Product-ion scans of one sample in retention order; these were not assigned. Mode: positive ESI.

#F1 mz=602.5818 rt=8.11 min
    602.581/100
    262.254/25
    88.113/9
    567.524/9
    280.258/6
    584.560/5
    584.578/5
    417.265/4
    416.246/4
    283.268/4
    250.253/3
    572.560/3
    269.243/2
    236.233/2
    327.290/2
    177.112/1
    134.089/1

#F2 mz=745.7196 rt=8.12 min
    628.602/100
    646.611/40
    745.713/34
    262.253/10
    264.268/10
    610.589/8
    184.073/5
    604.537/4

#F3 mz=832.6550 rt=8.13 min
    832.658/100
    670.662/15
    649.515/13
    773.510/10
    774.629/6
    612.608/5
    814.699/4
    184.074/4
    669.656/4
    773.540/3
    652.657/3
    627.518/3
    668.654/2
    630.613/2
    651.645/2
    695.515/2
    803.133/2
    652.631/2

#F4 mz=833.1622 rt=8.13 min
    833.156/100
    803.618/7
    774.539/4
    669.658/3
    630.615/3
    612.609/3
    774.607/3
    774.578/2
    670.655/2
    652.664/2
    650.509/2
    650.578/2
    830.478/1
    652.605/1
    650.603/1
    184.076/1
    814.664/1
    813.702/1

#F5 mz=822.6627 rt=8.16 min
    809.644/100
    184.072/23
    763.596/20
    750.577/20
    763.560/17
    605.482/14
    652.600/12
    810.634/10
    776.576/10
    549.420/10
    495.444/9
    809.591/8
    808.576/8
    639.583/8
    776.604/7
    293.206/6
    577.437/6
    764.603/5

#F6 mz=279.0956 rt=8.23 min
    279.094/100
    149.023/55
    201.046/38
    98.975/21
    158.996/18
    88.113/16
    159.033/10
    219.050/7
    205.087/5
    173.051/5
    121.029/2

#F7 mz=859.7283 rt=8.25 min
    801.679/100
    859.728/34
    184.072/19
    385.273/9
    386.277/9
    475.375/7
    823.660/6
    718.625/5
    474.375/4
    824.674/4

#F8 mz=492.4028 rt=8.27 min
    102.128/100
    492.404/78
    475.302/42
    363.172/36
    307.109/12
    101.111/11
    419.224/10
    149.018/6
    100.114/6
    419.239/5
    251.053/5

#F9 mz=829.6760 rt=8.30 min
    823.667/100
    764.595/26
    776.589/25
    184.073/23
    652.604/11
    640.601/9
    824.668/8
    646.485/5
    185.075/5

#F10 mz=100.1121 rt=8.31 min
    55.057/100
    83.087/78
    100.114/74
    53.042/8
    58.069/4

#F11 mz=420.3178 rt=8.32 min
    420.317/100
    325.037/27
    313.013/18
    411.312/15
    162.947/14
    355.089/13
    385.133/12
    149.024/12
    367.333/10
    343.053/8
    403.241/7
    171.135/7
    403.145/5
    102.126/4
    129.013/3
    88.115/2
    297.019/2

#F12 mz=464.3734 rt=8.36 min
    464.377/100
    74.098/80
    447.110/5
    447.352/5
    88.113/3

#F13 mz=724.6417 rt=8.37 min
    724.642/100
    88.113/26
    579.514/3
    102.126/2
    113.094/1
    59.066/1

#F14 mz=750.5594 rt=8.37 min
    750.554/100
    88.113/13
    617.171/2
    663.446/2
    732.726/1
    638.503/1
    616.176/1
    343.148/1
    519.456/1
    361.268/1

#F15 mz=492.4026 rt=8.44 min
    102.128/100
    492.398/39
    363.172/30
    475.293/29
    419.237/16
    251.053/9
    251.041/6
    149.023/6
    307.112/5
    391.285/5
    88.114/5
    450.276/4

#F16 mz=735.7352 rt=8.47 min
    735.732/100
    88.114/27
    630.617/25
    648.627/9
    264.269/5
    184.073/3
    612.605/2

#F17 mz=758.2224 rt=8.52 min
    758.221/100
    281.050/16
    503.107/11
    429.088/8
    341.018/7
    355.069/5
    415.037/5
    184.073/3
    221.083/3
    147.065/2
    207.032/2
    326.969/1
    266.996/1
    295.103/1

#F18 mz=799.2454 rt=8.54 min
    799.244/100
    184.072/25
    760.585/20
    391.280/11
    59.063/8
    782.559/8
    392.283/7
    782.585/6
    783.561/5
    778.585/3
    759.570/3
    760.545/3
    760.639/3
    781.516/3
    784.579/2
    780.544/2
    781.560/1

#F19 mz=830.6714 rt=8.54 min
    830.679/100
    823.664/47
    822.709/18
    184.073/9
    654.616/8
    778.610/7
    821.713/7
    764.605/6
    824.666/5
    764.574/4
    647.504/4
    613.475/3
    655.616/3
    763.635/3
    640.598/3
    533.415/3
    762.627/2
    779.593/2

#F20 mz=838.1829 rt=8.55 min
    778.606/100
    779.610/99
    654.614/64
    655.617/49
    838.181/31

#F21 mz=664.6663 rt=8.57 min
    664.660/100
    646.637/47
    647.648/33
    629.540/32
    59.063/18
    608.389/18
    647.524/13
    647.572/13
    495.269/11
    646.553/10
    552.331/8
    377.257/8
    278.280/7
    647.550/6
    565.565/5
    646.582/4
    629.586/4
    551.314/4

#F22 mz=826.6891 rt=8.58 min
    826.680/100
    815.697/95
    808.702/23
    778.608/23
    184.073/23
    646.639/10
    654.616/10
    816.707/8
    767.599/5
    264.270/4

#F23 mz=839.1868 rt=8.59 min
    779.609/100
    780.614/67
    655.619/58
    837.680/36
    839.185/27
    656.621/24
    778.609/17
    654.619/15

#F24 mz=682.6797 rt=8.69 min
    465.393/100
    682.678/80
    665.459/47
    383.315/46
    493.425/45
    521.459/43
    619.624/37
    439.380/32
    411.347/26
    637.624/18
    609.394/15
    618.626/8
    59.064/8
    665.569/6
    264.267/6
    497.275/5
    183.173/4

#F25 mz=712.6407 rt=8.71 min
    712.646/100
    74.099/16
    369.355/8
    694.669/6
    88.113/4
    645.577/1

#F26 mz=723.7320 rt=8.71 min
    723.736/100
    88.113/26
    618.615/19
    370.355/11
    369.353/8
    636.627/8
    624.626/6
    59.064/6
    706.494/5
    688.586/2
    636.545/2
    608.562/2
    606.638/2
    264.272/2
    664.456/1
    588.618/1
    580.375/1
    579.376/1

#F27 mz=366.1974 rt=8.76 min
    279.093/100
    88.113/51
    366.199/28
    201.046/12
    223.105/5

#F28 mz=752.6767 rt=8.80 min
    752.669/100
    88.114/22
    640.503/4
    392.291/3
    735.610/2
    493.430/2
    59.063/2
    717.600/2
    633.647/2
    88.078/2
    361.275/1
    735.495/1
    381.331/1
    132.142/1

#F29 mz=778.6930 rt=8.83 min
    778.685/100
    88.113/24
    743.617/20
    473.327/5
    761.629/3
    221.048/3
    519.439/2
    461.292/2
    725.605/1
    491.336/1
    547.475/1

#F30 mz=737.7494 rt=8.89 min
    737.748/100
    88.114/39
    632.633/31
    650.645/13
    264.268/6
    614.622/3

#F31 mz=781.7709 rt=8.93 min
    781.773/100
    132.138/91
    746.620/56
    722.479/54
    598.481/38
    722.546/30
    475.334/14
    726.552/14
    598.553/13
    439.374/11
    764.610/10
    522.451/10
    476.329/7
    464.306/7
    88.114/7
    576.495/7
    223.041/7
    184.075/4

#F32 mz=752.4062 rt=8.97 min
    711.378/100
    752.407/18

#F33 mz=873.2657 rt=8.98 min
    873.270/100
    786.596/93
    815.702/9
    184.071/9

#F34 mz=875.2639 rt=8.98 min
    875.264/100
    788.614/83
    787.612/22
    816.581/13
    184.074/12
    788.680/9
    59.063/6
    817.700/5
    808.453/4
    692.590/4

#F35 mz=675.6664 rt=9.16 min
    640.628/100
    360.352/33
    675.667/11

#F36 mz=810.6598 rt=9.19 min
    184.071/100
    537.454/31
    495.441/25
    465.396/20
    750.510/14
    751.578/12
    751.521/11
    523.475/10
    575.504/10
    519.439/9
    543.446/9
    565.477/8
    489.393/8
    567.445/7
    793.712/7
    185.081/6
    593.528/6
    593.449/6

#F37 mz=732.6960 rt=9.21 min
    74.098/100
    547.331/81
    696.588/77
    88.113/70
    184.073/54
    715.511/33
    337.237/25
    177.114/13
    715.703/11
    75.102/8
    133.087/7
    503.307/7
    401.342/6
    369.364/6
    185.085/6
    615.187/5

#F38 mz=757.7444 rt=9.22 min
    757.743/100
    100.113/29
    697.588/11
    337.241/4
    338.247/3
    83.087/1

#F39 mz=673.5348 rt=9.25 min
    638.620/100
    358.341/16

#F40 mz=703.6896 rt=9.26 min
    703.698/100
    184.074/20
    591.498/4
    685.572/1
    461.360/1
    344.265/1
    503.411/1
    640.641/1
    481.420/1
    502.512/1
    343.263/1

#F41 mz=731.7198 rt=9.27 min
    731.725/100
    74.098/25
    184.073/12
    619.526/4
    619.506/3
    640.624/2
    713.562/1
    714.660/1
    88.112/1
    713.590/1
    369.359/1
    713.691/1
    618.504/1

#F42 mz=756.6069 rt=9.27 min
    756.610/100
    696.587/25
    337.243/12
    697.478/2
    644.533/2
    397.290/1
    184.074/1
    100.113/1
    573.482/1

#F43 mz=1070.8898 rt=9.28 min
    1070.895/100
    680.621/92
    413.267/89
    663.463/7

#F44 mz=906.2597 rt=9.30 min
    906.260/100
    429.089/18
    355.069/12
    341.015/5
    281.051/4
    221.084/3
    184.073/3
    503.107/2
    295.102/1
    889.230/1
    207.031/1
    415.039/1
    266.997/1
    577.125/1

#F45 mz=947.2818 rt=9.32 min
    947.283/100
    59.063/4
    887.602/2
    680.642/1
    804.556/1
    865.704/1

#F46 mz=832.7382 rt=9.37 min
    832.730/100
    88.113/16
    521.456/4
    773.512/2
    815.672/2
    649.520/2
    184.073/2
    575.498/1

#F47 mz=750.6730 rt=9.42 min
    750.672/100
    88.114/17
    493.427/5
    453.391/2
    477.394/2
    533.452/2
    521.459/2
    561.486/2
    451.379/2
    505.428/1
    439.378/1
    568.568/1
    748.293/1
    535.472/1
    732.720/1
    451.396/1
    550.558/1
    494.495/1

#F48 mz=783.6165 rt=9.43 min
    88.114/100
    89.117/13
    184.074/6

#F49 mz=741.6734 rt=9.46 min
    741.669/100
    524.465/37
    523.463/28
    441.384/18
    522.458/17
    440.380/13
    442.386/11
    521.457/4
    439.379/4
    495.429/2
    551.493/2
    467.402/2
    724.642/2

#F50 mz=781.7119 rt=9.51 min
    746.626/100
    722.480/45
    59.063/20
    728.603/20
    598.489/18
    223.048/16
    476.326/14
    743.456/13
    598.552/11
    722.540/11
    475.330/10
    764.751/9
    559.468/8
    222.051/8
    779.142/8
    59.073/6
    195.014/6
    576.488/6

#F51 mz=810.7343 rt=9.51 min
    810.739/100
    184.073/71
    88.113/16
    751.505/8
    627.532/6
    751.575/6
    89.117/4
    793.670/4
    578.521/3
    627.599/3
    663.631/3

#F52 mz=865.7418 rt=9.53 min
    544.444/100
    543.441/51
    848.685/33
    648.508/18
    257.211/16
    520.443/16
    519.442/11
    592.501/11
    269.226/6
    287.236/6
    566.486/6
    203.179/6
    258.214/6
    647.505/5
    591.501/5
    568.445/4
    578.521/4

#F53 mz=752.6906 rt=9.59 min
    535.470/100
    507.439/59
    453.393/56
    521.453/56
    88.113/51
    467.410/46
    493.425/19
    481.424/17
    563.499/13
    479.406/11
    439.381/11
    495.440/9
    509.450/7
    577.509/6
    750.281/6
    717.670/5
    549.484/4

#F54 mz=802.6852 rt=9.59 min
    802.684/100
    784.747/53
    545.453/12
    264.267/11
    502.495/10
    561.486/6
    184.073/5
    481.423/4
    559.465/3
    495.434/2
    520.500/2

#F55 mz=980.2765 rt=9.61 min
    980.275/100
    963.723/35
    429.086/9
    503.106/8
    355.069/7
    281.050/6
    221.082/3
    341.016/3
    291.232/2
    655.489/2

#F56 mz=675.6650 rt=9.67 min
    640.626/100
    616.174/17
    360.350/15
    675.662/13
    658.646/4

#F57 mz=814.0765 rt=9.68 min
    184.073/100
    629.544/11
    543.440/7
    88.113/7
    519.438/7
    493.417/7
    185.076/5
    575.506/5
    778.122/5
    573.473/4

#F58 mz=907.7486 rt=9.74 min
    907.743/100
    847.629/21
    822.663/6
    59.064/4
    184.074/2
    521.450/1
    848.618/1
    771.651/1
    745.635/1
    890.738/1
    429.374/1

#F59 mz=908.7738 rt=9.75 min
    848.635/100
    59.064/14
    771.647/12
    184.074/11
    823.672/6
    826.754/6
    864.573/5
    850.685/5
    847.634/4
    591.524/4
    549.487/4

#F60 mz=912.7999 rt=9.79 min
    912.792/100
    88.114/17
    601.518/14
    603.529/5
    895.734/4
    625.518/1
    577.518/1
    575.503/1
    877.714/1

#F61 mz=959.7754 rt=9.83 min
    959.785/100
    899.670/39
    874.697/10
    798.670/7
    872.724/5
    901.698/5
    797.653/5
    901.724/4
    797.673/4
    899.736/4
    59.063/3
    798.646/3
    519.439/2
    601.516/2
    900.676/2
    942.772/2
    823.669/2
    874.739/2

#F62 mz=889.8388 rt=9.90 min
    88.113/100
    578.521/89
    577.516/50
    872.736/23
    89.115/13
    576.504/6
    616.499/4

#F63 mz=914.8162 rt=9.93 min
    914.810/100
    88.114/26
    603.533/19
    897.749/4
    601.517/2
    615.497/1

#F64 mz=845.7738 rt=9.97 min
    602.522/100
    604.537/98
    546.460/90
    548.475/83
    600.507/72
    828.715/68
    550.491/54
    545.456/50
    547.472/47
    601.519/41
    603.534/38
    549.487/29
    599.503/28
    572.475/24
    576.507/14
    574.490/13
    810.703/13
    339.289/12

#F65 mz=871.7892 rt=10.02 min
    598.489/100
    576.504/97
    854.727/93
    574.490/82
    575.501/55
    573.486/48
    597.487/41
    836.717/14
    600.504/11
    572.473/11
    261.221/9
    602.522/6
    571.470/6
    599.503/4
    313.273/4
    262.224/4

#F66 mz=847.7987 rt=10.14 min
    602.521/100
    550.489/91
    548.474/84
    549.486/68
    547.472/60
    601.518/58
    574.491/48
    830.731/39
    576.506/37
    573.488/24
    575.503/17
    604.536/10
    812.720/6
    263.238/6
    552.509/5
    578.521/4

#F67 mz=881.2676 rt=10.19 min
    877.722/100
    599.505/72
    576.805/46
    578.816/44
    611.886/31
    609.874/30
    579.828/29
    577.815/25
    580.821/24
    581.828/17
    610.874/16
    624.478/15
    601.507/14
    525.463/12
    603.530/11
    601.518/10
    608.866/9
    597.462/9

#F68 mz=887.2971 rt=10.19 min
    887.298/100
    582.837/38
    581.833/23
    614.890/22
    613.892/11
    583.837/4
    786.604/4
    868.829/3
    870.743/3
    601.515/3
    566.522/2
    869.753/2
    59.064/2
    564.517/2
    590.521/2
    579.523/2
    580.832/2
    615.907/2

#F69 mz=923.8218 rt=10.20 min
    602.521/100
    906.760/55
    601.518/55
    624.505/34
    626.520/29
    576.505/28
    578.521/23
    575.502/18
    650.520/16
    623.501/15
    625.515/14
    577.517/14
    604.537/9
    287.237/7
    339.288/7
    649.517/6
    269.225/5
    337.274/5

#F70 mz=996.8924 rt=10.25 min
    116.143/100
    88.114/29
    928.740/12
    429.370/8
    651.526/8
    446.367/7
    979.747/7
    927.768/6
    447.371/5
    978.800/5
    445.365/5
    604.542/4
    979.812/4

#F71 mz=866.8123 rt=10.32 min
    866.811/100
    88.113/22
    577.519/1
    806.734/1
    849.775/1

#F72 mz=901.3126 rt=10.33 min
    579.522/100
    578.521/79
    601.513/70
    602.518/55
    580.526/32
    884.769/28
    627.522/26
    603.532/25
    604.535/24
    577.515/24
    901.313/23
    883.764/20
    600.507/18
    626.519/17
    628.526/12
    596.856/8
    288.240/8
    287.235/6

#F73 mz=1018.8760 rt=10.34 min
    1018.873/100
    1001.699/29
    576.502/12
    88.113/11
    575.494/7
    1001.898/5
    853.715/5
    958.756/4
    602.515/4
    1000.712/4
    854.745/4
    603.522/3
    703.450/3
    854.711/3
    1001.759/3
    1001.824/2
    677.453/2
    958.705/2

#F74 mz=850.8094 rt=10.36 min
    577.507/100
    576.505/87
    553.507/54
    552.505/52
    551.497/35
    575.501/28
    550.489/17
    605.539/12
    604.535/9
    549.482/9
    579.522/6
    578.519/5
    833.748/4

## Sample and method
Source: Homo sapiens
Clinical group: Sudden Infant Death Syndrome
Method: positive mode
Material: postmortem serum
Data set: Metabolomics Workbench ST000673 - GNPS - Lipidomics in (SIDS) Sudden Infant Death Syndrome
